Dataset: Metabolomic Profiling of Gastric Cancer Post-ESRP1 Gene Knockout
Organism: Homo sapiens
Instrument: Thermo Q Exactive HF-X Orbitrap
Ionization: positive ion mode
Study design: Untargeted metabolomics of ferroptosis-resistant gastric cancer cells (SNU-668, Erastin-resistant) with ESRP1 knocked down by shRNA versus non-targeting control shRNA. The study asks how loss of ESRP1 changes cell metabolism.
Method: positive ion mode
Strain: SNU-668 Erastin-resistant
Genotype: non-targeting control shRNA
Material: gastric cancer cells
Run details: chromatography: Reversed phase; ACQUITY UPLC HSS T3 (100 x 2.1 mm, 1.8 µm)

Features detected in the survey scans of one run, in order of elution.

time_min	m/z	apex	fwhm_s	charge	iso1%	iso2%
4.12	238.1596	5.9e6	4	2	35	-
4.12	435.3319	2.0e6	3	1	27	-
4.12	503.7994	9.1e5	6	-	-	-
4.12	88.1125	6.5e6	12	-	-	-
4.12	84.0677	1.6e6	4	-	-	-
4.12	94.0654	1.2e6	18	-	-	-
4.14	153.0394	9.8e5	33	-	-	-
4.15	74.0328	2.9e6	7	-	-	-
4.15	177.0908	1.5e6	175	-	-	-
4.15	132.1018	9.2e6	11	-	-	-
4.15	249.1844	1.8e6	180	-	-	-
4.16	103.5608	1.1e7	39	-	-	-
4.16	97.9916	1.0e6	104	-	-	-
4.17	102.0916	1.0e7	4	-	-	-
4.17	357.2346	9.9e5	2	-	-	-
4.18	621.3171	1.1e6	8	-	-	-
4.19	83.5363	9.7e6	3	-	-	-
4.19	679.0655	1.0e6	10	-	-	-
4.20	83.0860	5.6e6	11	1	9	-
4.20	389.5337	1.3e6	3	3	85	-
4.20	583.7993	9.7e5	3	2	82	-
4.21	100.0246	1.1e7	7	-	-	-
4.21	102.0916	1.1e7	4	-	-	-
4.21	572.8128	2.8e6	3	2	76	-
4.21	347.2031	1.9e6	10	-	-	-
4.21	709.7904	1.3e6	2	-	-	-
4.21	594.5590	8.7e5	4	-	-	-
4.21	621.4426	7.7e5	12	-	-	-
4.22	710.2206	1.3e6	6	-	-	-
4.22	323.2167	1.1e6	3	-	-	-
4.22	792.0760	1.1e6	8	-	-	-
4.23	83.5363	1.2e7	7	-	-	-
4.23	114.0735	9.6e6	5	-	-	-
4.23	360.2119	2.3e6	3	1	21	-
4.23	201.1230	9.1e5	3	-	-	-
4.23	82.0142	1.0e7	7	-	-	-
4.23	74.0328	2.5e6	7	-	-	-
4.24	88.1125	6.7e6	5	-	-	-
4.24	828.5890	1.3e6	3	-	-	-
4.24	792.2447	1.1e6	3	-	-	-
4.26	592.8067	7.7e5	5	-	-	-
4.27	102.0916	1.0e7	1	-	-	-
4.27	103.1120	8.5e6	12	-	-	-
4.27	827.9214	1.5e6	22	2	133	-
4.27	379.2477	9.9e5	3	-	-	-
4.27	370.7345	8.3e5	3	-	-	-
4.29	132.1018	7.5e6	5	-	-	-
4.29	710.0767	1.5e6	3	-	-	-
4.29	153.0393	9.0e5	7	-	-	-
4.30	100.0246	1.1e7	6	-	-	-
4.30	114.0735	8.3e6	2	-	-	-
4.30	993.3068	8.8e5	4	-	-	-
4.31	186.1122	1.0e6	4	-	-	-
4.31	594.4341	9.2e5	7	-	-	-
4.32	144.0687	2.0e6	41	-	-	-
4.33	84.0951	2.3e6	3	-	-	-
4.33	256.2629	1.7e6	61	-	-	-
4.34	100.0246	1.1e7	2	-	-	-
4.34	82.0142	9.6e6	3	-	-	-
4.34	114.0735	9.6e6	7	-	-	-
4.34	709.9339	1.6e6	6	-	-	-
4.35	142.0712	1.3e7	55	-	-	-
4.35	95.0442	1.2e7	14	-	-	-
4.35	86.0968	3.2e6	55	-	-	-
4.36	204.1225	2.0e6	4	-	-	-
4.36	154.5762	1.2e6	2	-	-	-
4.36	158.1173	8.1e5	5	-	-	-
4.37	304.2111	2.1e6	3	-	-	-
4.37	401.2608	1.1e6	3	-	-	-
4.37	679.3525	8.8e5	6	-	-	-
4.37	392.7478	8.6e5	3	-	-	-
4.37	792.2426	1.3e6	6	-	-	-
4.37	660.9143	8.6e5	6	-	-	-
4.38	102.0916	1.3e7	3	-	-	-
4.38	828.0888	2.1e6	7	-	-	-
4.38	574.5656	7.5e5	9	-	-	-
4.40	74.0328	3.4e6	11	-	-	-
4.41	791.9087	1.2e6	7	-	-	-
4.41	621.4433	7.9e5	4	-	-	-
4.41	102.0916	1.1e7	4	-	-	-
4.41	679.2097	1.3e6	4	-	-	-
4.41	677.4938	1.2e6	12	-	-	-
4.41	790.0751	1.1e6	15	-	-	-
4.41	502.2851	9.2e5	3	-	-	-
4.42	276.1258	8.5e5	4	-	-	-
4.42	993.5042	7.9e5	10	-	-	-
4.44	100.0246	1.2e7	3	-	-	-
4.44	82.0142	1.1e7	12	-	-	-
4.44	114.0735	9.4e6	5	-	-	-
4.44	88.1125	7.6e6	6	-	-	-
4.44	679.0653	1.1e6	8	-	-	-
4.44	790.5753	1.1e6	11	-	-	-
4.44	770.7318	8.0e5	3	-	-	-
4.44	646.9122	7.7e5	12	-	-	-
4.45	84.0957	2.2e6	5	-	-	-
4.45	360.2120	1.5e6	3	-	-	-
4.45	224.0736	9.7e5	4	-	-	-
4.45	770.5655	7.5e5	5	-	-	-
4.46	423.2740	1.3e6	3	-	-	-
4.46	790.2420	1.2e6	12	-	-	-
